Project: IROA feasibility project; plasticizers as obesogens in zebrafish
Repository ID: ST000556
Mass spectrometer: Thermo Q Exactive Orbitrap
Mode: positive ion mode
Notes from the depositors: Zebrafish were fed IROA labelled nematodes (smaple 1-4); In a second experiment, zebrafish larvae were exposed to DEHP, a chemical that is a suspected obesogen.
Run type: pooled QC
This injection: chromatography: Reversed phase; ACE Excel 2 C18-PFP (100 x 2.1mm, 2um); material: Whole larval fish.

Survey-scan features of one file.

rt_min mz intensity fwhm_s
1.18 131.974 4.0e4 64
1.18 174.991 1.1e5 3
1.19 188.022 5.3e4 3
1.19 115.029 2.4e5 3
1.19 170.012 4.6e4 3
1.19 106.023 3.4e4 3
1.22 204.098 2.3e5 2
1.22 186.980 8.1e4 65
1.22 98.512 1.5e5 14
1.22 160.973 4.0e4 63
1.23 126.027 3.8e4 26
1.23 102.535 4.7e4 23
1.26 145.035 1.3e5 55
1.26 164.994 6.2e4 64
1.27 131.081 4.7e4 12
1.28 195.968 9.3e4 64
1.29 100.529 3.9e4 47
1.30 82.537 1.8e5 14
1.31 190.993 3.5e4 58
1.32 162.076 5.8e4 3
1.34 111.039 1.5e5 65
1.37 90.549 3.7e4 21
1.38 211.002 5.1e4 63
1.38 172.040 9.1e4 3
1.39 184.985 2.0e5 65
1.39 234.010 3.7e4 3
1.40 82.537 1.2e5 9
1.44 140.982 6.8e4 65
1.44 88.076 1.3e5 6
1.44 107.070 4.1e4 3
1.47 138.986 9.2e4 64
1.48 167.977 9.5e4 65
1.48 102.535 3.4e4 1
1.49 98.984 3.0e5 69
1.49 137.987 1.0e5 64
1.51 157.973 8.1e4 64
1.53 156.042 2.6e5 43
1.54 101.527 1.3e5 65
1.55 88.076 1.2e5 2
1.59 88.525 1.1e5 65
